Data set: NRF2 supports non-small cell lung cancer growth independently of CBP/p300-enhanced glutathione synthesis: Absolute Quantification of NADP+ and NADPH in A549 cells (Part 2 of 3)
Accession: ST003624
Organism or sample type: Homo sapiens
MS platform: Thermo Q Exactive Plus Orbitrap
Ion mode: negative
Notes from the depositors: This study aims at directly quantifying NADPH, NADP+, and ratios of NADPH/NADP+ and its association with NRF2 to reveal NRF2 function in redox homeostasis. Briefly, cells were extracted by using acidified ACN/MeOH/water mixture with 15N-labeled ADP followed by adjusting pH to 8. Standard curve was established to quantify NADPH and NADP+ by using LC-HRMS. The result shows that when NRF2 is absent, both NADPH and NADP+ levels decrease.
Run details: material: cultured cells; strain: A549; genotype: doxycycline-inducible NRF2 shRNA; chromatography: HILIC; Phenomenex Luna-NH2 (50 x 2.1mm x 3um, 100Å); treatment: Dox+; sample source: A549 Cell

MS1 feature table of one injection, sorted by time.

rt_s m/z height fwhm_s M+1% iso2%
601 172.951 8.2e4 7 - -
601 127.002 1.7e6 8 - -
601 61.988 1.0e6 4 - -
601 73.030 4.3e5 2 - -
601 154.941 1.2e5 11 - -
602 132.982 4.3e5 3 - -
602 216.989 1.1e5 122 - -
603 94.981 1.1e6 2 - -
603 538.999 1.4e5 271 - -
603 175.043 1.1e6 4 - -
603 73.030 4.0e5 2 - -
603 99.007 2.2e5 2 - -
603 116.929 2.0e5 19 - -
604 76.970 3.4e5 5 - -
604 172.951 8.7e4 8 - -
604 94.981 1.1e6 2 - -
604 99.007 2.1e5 1 - -
605 76.970 2.8e5 2 - -
605 68.996 1.3e5 10 - -
605 132.982 4.2e5 4 - -
606 154.942 1.2e5 14 - -
607 94.981 1.0e6 3 - -
607 76.970 2.7e5 1 - -
608 142.020 1.5e6 3 - -
608 175.043 1.1e6 5 - -
608 156.944 1.0e6 8 - -
608 132.982 4.5e5 6 - -
608 73.030 4.0e5 5 - -
609 121.030 1.5e5 61 - -
609 60.017 1.8e6 1 3 -
609 141.012 3.0e5 10 - -
609 76.970 2.9e5 2 - -
609 172.951 8.0e4 12 - -
610 60.017 1.9e6 2 3 -
611 73.030 3.6e5 2 - -
611 99.007 1.7e5 2 - -
611 154.941 1.1e5 10 - -
611 175.043 1.1e6 2 - -
612 76.970 2.8e5 2 - -
612 154.956 8.3e4 4 - -
613 60.017 1.9e6 3 4 -
613 61.988 1.0e6 3 - -
613 175.043 1.1e6 4 - -
613 76.970 2.8e5 2 - -
613 94.981 1.1e6 17 - -
613 156.944 9.8e5 2 - -
613 73.030 4.4e5 2 - -
613 99.007 2.3e5 5 - -
613 83.025 2.1e5 25 - -
615 127.002 1.6e6 5 - -
615 141.012 2.8e5 8 - -
616 173.958 1.2e6 74 - -
616 60.017 1.7e6 1 4 -
616 142.020 1.6e6 1 - -
616 132.982 4.6e5 4 - -
617 155.947 1.6e6 11 - -
617 172.951 8.8e4 8 - -
617 156.944 1.0e6 3 - -
617 116.929 1.9e5 2 - -
617 172.966 7.2e4 32 - -
618 73.030 4.0e5 2 - -
619 155.947 1.5e6 2 - -
619 76.970 2.9e5 5 - -
619 116.929 2.0e5 7 - -
620 60.017 1.8e6 1 - -
620 127.002 1.6e6 3 - -
620 68.996 1.2e5 7 - -
621 76.970 3.0e5 3 - -
621 132.982 4.5e5 5 - -
622 60.017 1.9e6 1 3 -
622 155.947 1.6e6 7 - -
622 127.002 1.6e6 4 - -
622 61.988 1.0e6 10 - -
624 60.017 1.9e6 2 - -
624 60.017 1.9e6 2 - -
625 175.043 1.0e6 2 - -
625 61.989 9.4e5 1 - -
626 116.929 2.0e5 1 - -
626 60.017 1.9e6 3 - -
626 76.970 2.9e5 1 - -
627 132.982 4.3e5 3 - -
627 127.002 1.6e6 6 - -
627 76.970 2.9e5 5 - -
628 60.017 1.8e6 1 - -
628 172.951 8.3e4 8 - -
629 156.944 1.0e6 3 - -
629 155.947 1.5e6 2 - -
629 175.043 1.1e6 5 - -
629 99.007 1.9e5 3 - -
630 155.947 1.5e6 3 - -
630 141.012 3.0e5 17 - -
630 172.951 8.0e4 6 - -
631 61.988 9.9e5 3 - -
631 82.954 2.2e5 26 - -
632 94.981 1.1e6 7 - -
632 127.002 1.7e6 5 - -
633 156.944 9.4e5 3 - -
633 76.970 3.2e5 2 - -
634 456.996 3.4e5 382 - -
634 172.951 7.1e4 10 - -
635 60.017 1.9e6 1 - -
635 154.941 1.2e5 11 - -
635 155.947 1.5e6 4 - -
635 175.043 1.1e6 3 - -
635 156.944 1.0e6 4 - -
635 132.982 4.6e5 12 - -
635 82.954 1.9e5 4 - -
636 60.017 1.7e6 2 - -
636 127.002 1.6e6 2 - -
637 76.970 3.0e5 5 - -
637 83.025 2.2e5 27 - -
637 68.996 1.2e5 16 - -
637 155.002 3.7e5 23 - -
637 89.025 2.3e5 100 - -
639 60.017 1.9e6 1 - -
639 142.020 1.6e6 6 - -
639 156.944 1.0e6 4 - -
639 76.970 2.9e5 2 - -
639 99.007 2.1e5 7 - -
641 175.043 1.0e6 4 - -
641 76.970 3.1e5 2 - -
641 68.996 9.3e4 1 - -
642 127.002 1.6e6 1 - -
642 132.982 4.3e5 3 - -
642 175.043 1.1e6 3 - -
642 73.030 4.2e5 1 - -
642 172.950 8.0e4 16 - -
643 156.944 9.4e5 2 - -
643 61.988 1.0e6 12 - -
643 82.954 1.8e5 4 - -
643 68.996 1.1e5 17 - -
644 94.981 1.1e6 14 - -
645 99.007 2.0e5 1 - -
645 76.970 3.1e5 2 - -
646 155.947 1.5e6 8 - -
646 61.988 1.0e6 3 - -
646 156.944 1.1e6 5 - -
646 175.043 1.1e6 6 - -
646 132.982 4.3e5 4 - -
647 73.030 4.3e5 8 - -
647 99.007 2.1e5 7 - -
647 60.017 1.8e6 1 - -
647 141.012 2.9e5 9 - -
648 172.966 7.9e4 10 - -
648 155.947 1.5e6 9 - -
649 60.017 1.9e6 2 - -
650 61.988 1.0e6 7 - -
650 60.017 1.9e6 1 - -
650 142.020 1.6e6 3 - -
650 132.982 4.2e5 4 - -
650 99.007 2.0e5 2 - -
651 76.970 3.0e5 4 - -
651 99.007 2.2e5 4 - -
652 116.929 2.1e5 7 - -
652 94.981 1.1e6 5 - -
653 155.002 3.8e5 6 - -
654 60.017 1.9e6 4 - -
654 89.025 2.1e5 23 - -
654 132.982 4.3e5 3 - -
654 99.007 1.9e5 2 - -
654 141.012 2.9e5 8 - -
655 132.982 4.4e5 2 - -
656 94.981 1.0e6 3 - -
656 61.988 1.0e6 4 - -
657 116.929 2.0e5 9 - -
657 82.954 1.7e5 2 - -
657 172.951 8.6e4 7 - -
657 172.951 8.4e4 6 - -
658 94.981 1.1e6 2 - -
659 132.982 4.3e5 3 3 -
659 127.002 1.6e6 7 - -
659 175.043 1.1e6 2 - -
659 76.970 2.9e5 4 - -
660 99.007 2.2e5 5 - -
660 60.017 1.9e6 3 3 -
661 156.944 1.1e6 2 - -
661 141.012 3.0e5 5 - -
662 132.982 4.6e5 4 - -
662 60.017 1.9e6 1 - -
662 61.988 9.9e5 3 - -
662 76.970 2.8e5 4 - -
663 141.012 2.8e5 5 - -
663 154.941 1.2e5 16 - -
664 99.007 2.2e5 1 - -
665 175.043 1.2e6 4 - -
665 94.981 1.1e6 6 - -
665 127.002 1.7e6 3 - -
665 155.947 1.6e6 9 - -
665 156.944 1.0e6 3 - -
665 82.954 2.7e5 2 - -
665 116.929 2.6e5 2 - -
666 76.970 3.4e5 3 - -
666 61.988 1.3e6 4 - -
666 68.996 1.1e5 4 - -
667 156.944 1.0e6 2 - -
667 73.030 4.9e5 2 - -
667 82.954 2.5e5 1 - -
667 175.043 1.4e6 2 - -
668 142.020 1.7e6 1 - -
668 127.002 1.6e6 1 - -
669 141.012 3.1e5 7 - -
669 172.952 8.1e4 6 - -
669 142.020 1.8e6 2 - -
669 155.947 1.7e6 9 - -
669 175.043 1.5e6 2 - -
669 94.981 1.2e6 4 - -
669 156.944 1.1e6 2 - -
669 116.929 3.3e5 6 - -
669 83.025 2.6e5 11 - -
670 61.989 1.5e6 3 - -
670 127.002 1.7e6 4 - -
671 94.981 1.2e6 1 - -
671 83.025 2.8e5 3 - -
673 175.043 1.7e6 4 - -
673 94.981 1.3e6 2 - -
673 156.944 1.1e6 4 - -
673 172.966 8.3e4 22 - -
673 76.970 4.0e5 6 - -
673 172.952 8.4e4 2 - -
674 127.002 1.7e6 3 - -
674 68.996 1.4e5 3 - -
674 83.025 2.7e5 3 - -
675 175.043 1.8e6 3 - -
675 94.981 1.2e6 3 - -
675 99.007 3.3e5 2 - -
675 172.950 9.5e4 22 - -
676 132.982 3.8e5 7 - -
676 99.007 2.9e5 2 - -
676 155.947 1.6e6 2 - -
676 156.944 1.1e6 7 - -
677 127.002 1.7e6 2 - -
677 83.025 2.8e5 2 - -
677 94.981 1.2e6 2 - -
678 61.989 1.8e6 4 - -
678 76.970 4.0e5 3 - -
678 132.982 3.5e5 7 - -
678 116.929 3.1e5 4 - -
678 172.081 1.1e5 7 - -
679 127.002 1.7e6 2 - -
680 76.970 3.9e5 4 - -
680 68.996 1.4e5 8 - -
681 127.002 1.7e6 2 - -
682 175.043 1.9e6 7 - -
682 116.929 3.3e5 6 - -
683 599.300 2.3e5 16 - -
683 61.989 1.9e6 4 - -
683 539.279 1.2e5 10 33 -
684 94.981 1.3e6 2 - -
684 76.970 3.9e5 2 - -
685 172.081 1.6e5 10 - -
685 600.303 8.4e4 9 21 -
685 76.970 4.3e5 3 - -
686 127.002 1.7e6 2 - -
686 94.981 1.3e6 2 - -
687 99.007 3.9e5 3 - -
687 116.929 3.8e5 4 - -
687 172.952 8.1e4 7 - -
688 73.030 5.6e5 8 - -
688 76.970 3.9e5 1 - -
689 99.007 3.9e5 1 - -
689 65.015 2.3e5 5 - -
689 94.981 1.3e6 3 - -
